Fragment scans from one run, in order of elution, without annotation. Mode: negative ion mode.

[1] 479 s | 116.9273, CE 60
strong (>30%): 99.9243
medium (5-30%): 100.9244 116.9271

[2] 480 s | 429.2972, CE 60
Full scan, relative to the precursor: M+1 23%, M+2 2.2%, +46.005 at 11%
strong (>30%): 87.0547 99.0549 380.1464
medium (5-30%): 107.1088

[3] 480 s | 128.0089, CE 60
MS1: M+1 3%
strong (>30%): 53.5978 56.7997 66.6857 71.0170 74.8586 102.8784

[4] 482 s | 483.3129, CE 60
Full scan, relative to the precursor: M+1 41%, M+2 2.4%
strong (>30%): 50.0446 159.0186 300.7601 311.8548 324.8495 451.3897 455.5462

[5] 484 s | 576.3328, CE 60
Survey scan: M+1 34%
strong (>30%): 140.0495
medium (5-30%): 142.0649 143.1089 168.0442 345.3409 551.2272
weak (<5%): 78.9575 180.0467 194.8240 438.9150

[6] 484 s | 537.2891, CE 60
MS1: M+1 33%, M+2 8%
strong (>30%): 96.9586
medium (5-30%): 79.9558 95.9508 346.2881
weak (<5%): 61.9869 301.2332 319.8342 374.6978

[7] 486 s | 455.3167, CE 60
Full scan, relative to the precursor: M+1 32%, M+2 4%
strong (>30%): 83.0487 455.3158
medium (5-30%): 189.9513 330.2796 452.8130

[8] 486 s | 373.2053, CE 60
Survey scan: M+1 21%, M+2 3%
strong (>30%): 79.9559

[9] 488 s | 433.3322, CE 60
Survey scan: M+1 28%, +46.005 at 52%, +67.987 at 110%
strong (>30%): 143.0958 204.0149 357.0293 368.4073

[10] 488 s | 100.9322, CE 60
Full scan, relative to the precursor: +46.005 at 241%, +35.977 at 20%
strong (>30%): 99.9243
medium (5-30%): 100.9244 100.9320
weak (<5%): 100.9594

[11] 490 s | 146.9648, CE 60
strong (>30%): 61.9869
medium (5-30%): 87.9238

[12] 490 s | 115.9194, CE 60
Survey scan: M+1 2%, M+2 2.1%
strong (>30%): 99.9244
medium (5-30%): 115.9194
weak (<5%): 100.9245

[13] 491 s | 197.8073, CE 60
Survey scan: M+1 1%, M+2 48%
strong (>30%): 61.9869 162.8378
medium (5-30%): 160.8411
weak (<5%): 137.9522

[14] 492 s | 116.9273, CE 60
strong (>30%): 99.9244
medium (5-30%): 100.9245 116.9273

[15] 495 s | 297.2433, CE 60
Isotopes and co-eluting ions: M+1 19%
strong (>30%): 297.2429
medium (5-30%): 51.0299 74.0156 162.0889 268.1445

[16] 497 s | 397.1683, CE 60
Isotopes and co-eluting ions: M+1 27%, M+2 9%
strong (>30%): 99.9244 116.9273
medium (5-30%): 100.9324 115.9192
weak (<5%): 52.9748 90.0669 100.9246 279.1832

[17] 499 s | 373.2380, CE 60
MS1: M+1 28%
strong (>30%): 79.9559
medium (5-30%): 121.0653 149.0594 153.9631 196.8020
weak (<5%): 66.9385 66.9977 123.0847 351.6612

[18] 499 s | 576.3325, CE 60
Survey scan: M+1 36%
strong (>30%): 140.0492
medium (5-30%): 80.9453 99.9246 142.0652 168.8153 170.8577 248.8143 349.1778

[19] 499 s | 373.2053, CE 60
strong (>30%): 79.9559
medium (5-30%): 121.0646 149.0596
weak (<5%): 126.0521 175.9613 330.1694

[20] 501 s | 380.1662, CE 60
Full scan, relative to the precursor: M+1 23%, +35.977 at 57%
strong (>30%): 99.9243
medium (5-30%): 50.8359 62.2619 78.1624 79.5389 96.9586 115.7431 267.8112

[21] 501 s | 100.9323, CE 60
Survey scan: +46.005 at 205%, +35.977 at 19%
strong (>30%): 100.9321
medium (5-30%): 78.9948

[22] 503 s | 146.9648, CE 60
strong (>30%): 61.9869
medium (5-30%): 87.9238

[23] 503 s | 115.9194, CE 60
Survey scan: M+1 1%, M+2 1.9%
strong (>30%): 99.9244
medium (5-30%): 115.9193
weak (<5%): 100.9245

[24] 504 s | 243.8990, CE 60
strong (>30%): 61.9869
weak (<5%): 92.3436

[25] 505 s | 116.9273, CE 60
strong (>30%): 99.9244
medium (5-30%): 100.9245 116.9272

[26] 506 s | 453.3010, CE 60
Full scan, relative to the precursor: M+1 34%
strong (>30%): 64.0728 74.9317 160.8903 184.1418 188.7974 242.2241 396.9135 400.9528

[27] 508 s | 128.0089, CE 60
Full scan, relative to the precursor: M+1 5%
strong (>30%): 92.3419
medium (5-30%): 65.8412 67.3910 101.9661 114.5106 126.4891

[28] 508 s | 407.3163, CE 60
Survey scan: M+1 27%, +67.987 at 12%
strong (>30%): 52.4978 53.3432 70.1259 82.1771 92.3400 92.3447 156.8413 166.3426 266.8601 403.6499

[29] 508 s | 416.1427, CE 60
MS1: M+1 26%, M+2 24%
strong (>30%): 99.9244 118.8984
medium (5-30%): 61.9868 71.9918 93.0951 98.8990 178.8216

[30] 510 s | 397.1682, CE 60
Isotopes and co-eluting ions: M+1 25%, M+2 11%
strong (>30%): 99.9243 116.9273
medium (5-30%): 74.0232 115.9194 117.9274
weak (<5%): 106.9250 318.0378

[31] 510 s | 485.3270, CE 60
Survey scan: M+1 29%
strong (>30%): 92.3434
medium (5-30%): 53.1032 54.5580 55.7518 69.4370 82.7388 83.4748 126.7597 188.6062 351.2862

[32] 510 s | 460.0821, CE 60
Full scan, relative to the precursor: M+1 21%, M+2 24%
strong (>30%): 92.3410 162.8375
medium (5-30%): 60.5204 61.9872 62.4667 102.3569 254.9063 339.5842

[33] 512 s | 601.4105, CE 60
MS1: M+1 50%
strong (>30%): 53.0413 75.0764 108.9410 383.9095 473.1955 509.0293

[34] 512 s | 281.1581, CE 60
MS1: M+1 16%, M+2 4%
strong (>30%): 92.3425
medium (5-30%): 52.5794 61.4452 63.2726 68.8902 70.7267 72.8999 89.9231 92.3359 96.5636 100.2537 112.6653 197.6074 276.6220

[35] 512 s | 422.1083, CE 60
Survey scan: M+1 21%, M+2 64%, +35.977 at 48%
strong (>30%): 125.8719 126.8798
medium (5-30%): 54.9673 62.9889 67.0742 84.9342 403.7359

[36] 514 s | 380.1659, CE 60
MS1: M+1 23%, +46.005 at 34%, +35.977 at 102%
strong (>30%): 99.9243
medium (5-30%): 79.9555 96.9583 119.1155 157.2050 306.2374 312.0420

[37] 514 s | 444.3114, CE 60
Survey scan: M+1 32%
strong (>30%): 54.9533 70.9863 72.0078 107.8724 375.3786 389.3831

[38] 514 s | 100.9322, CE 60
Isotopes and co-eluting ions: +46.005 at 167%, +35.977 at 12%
strong (>30%): 99.9243
medium (5-30%): 100.9245 100.9321
weak (<5%): 100.9595

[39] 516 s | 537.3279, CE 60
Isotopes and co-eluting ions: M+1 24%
strong (>30%): 78.9577 96.9585 219.1616 220.0619 364.2115 443.3087 521.4585

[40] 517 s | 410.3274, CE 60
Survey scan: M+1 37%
strong (>30%): 130.0858 146.1307 201.1954 244.0127 384.1406 396.8962

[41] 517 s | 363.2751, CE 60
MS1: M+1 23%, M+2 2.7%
strong (>30%): 87.1008 92.3435 194.7278 198.6566 354.8835 355.5011

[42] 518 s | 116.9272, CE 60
strong (>30%): 99.9243
medium (5-30%): 100.9244 116.9271

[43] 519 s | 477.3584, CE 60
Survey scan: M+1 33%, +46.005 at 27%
strong (>30%): 51.2947 62.8380 69.2846 70.8413 77.7660 88.4084 92.3419 92.4410 94.0872 138.4543 188.5993

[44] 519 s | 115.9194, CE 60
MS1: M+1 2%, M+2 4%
strong (>30%): 99.9243
medium (5-30%): 115.9193
weak (<5%): 100.9244

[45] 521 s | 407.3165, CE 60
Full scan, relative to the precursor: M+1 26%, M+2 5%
strong (>30%): 50.9283 80.9785 81.0328 262.7846 407.3112

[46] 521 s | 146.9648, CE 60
strong (>30%): 61.9869

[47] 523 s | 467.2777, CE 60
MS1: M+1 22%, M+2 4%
strong (>30%): 78.9576
medium (5-30%): 96.9588

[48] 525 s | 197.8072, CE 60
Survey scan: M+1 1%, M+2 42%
strong (>30%): 61.9869 162.8380
medium (5-30%): 157.8126 160.8405
weak (<5%): 110.1282

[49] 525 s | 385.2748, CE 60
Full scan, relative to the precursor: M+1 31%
strong (>30%): 54.0316 99.9241 121.8917 135.0442 379.1545

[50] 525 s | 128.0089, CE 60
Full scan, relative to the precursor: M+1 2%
strong (>30%): 50.8808 53.9903 64.3010 92.1487

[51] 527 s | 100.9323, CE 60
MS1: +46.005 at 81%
strong (>30%): 99.9244
medium (5-30%): 100.9245 100.9321
weak (<5%): 100.9594

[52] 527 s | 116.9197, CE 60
strong (>30%): 99.9243
medium (5-30%): 100.9244

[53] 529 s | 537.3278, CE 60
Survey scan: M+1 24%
strong (>30%): 79.9558 95.9506 96.9586 521.3143
medium (5-30%): 61.9867 63.0108 99.9237 139.1725 333.9052 346.3012 353.9396 370.6781 429.2558

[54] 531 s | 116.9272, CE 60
strong (>30%): 99.9244
medium (5-30%): 100.9245 116.9272

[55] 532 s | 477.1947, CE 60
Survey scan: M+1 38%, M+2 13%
strong (>30%): 99.9244 116.9273
medium (5-30%): 60.0447 61.9869 78.9574 96.9585 115.9193 118.1344 136.1564 194.9535 258.1674 366.0613

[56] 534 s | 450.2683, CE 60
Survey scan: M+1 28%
strong (>30%): 63.9609 99.9846
medium (5-30%): 78.9573 114.0769

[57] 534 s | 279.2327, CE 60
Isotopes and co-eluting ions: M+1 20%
strong (>30%): 92.3389 92.3443 275.1398 279.2326
medium (5-30%): 51.3986 56.5722 84.5563 121.7154 126.4614 128.8552 144.7946 147.5941 147.7641

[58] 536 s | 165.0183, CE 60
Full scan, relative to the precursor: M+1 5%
strong (>30%): 61.9868 65.5557 89.9241 90.2075 92.3437 145.4597 154.9545

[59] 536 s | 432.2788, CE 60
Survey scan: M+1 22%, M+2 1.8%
strong (>30%): 92.3413 107.0160
medium (5-30%): 53.7747 54.2604 54.4648 59.4319 64.3547 70.4840 385.7269

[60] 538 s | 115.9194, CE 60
strong (>30%): 99.9243
medium (5-30%): 115.9193
weak (<5%): 100.9244

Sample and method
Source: Rattus norvegicus
Mass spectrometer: Thermo Q Exactive Orbitrap
Health: CCl4-induced liver fibrosis
Treatment: Rhododendron molle extract
Dose: 0.07875 g/kg body weight
Time: 2 weeks
Material: feces
This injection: concentration: 0.07875g/kg (body weight)
Dataset: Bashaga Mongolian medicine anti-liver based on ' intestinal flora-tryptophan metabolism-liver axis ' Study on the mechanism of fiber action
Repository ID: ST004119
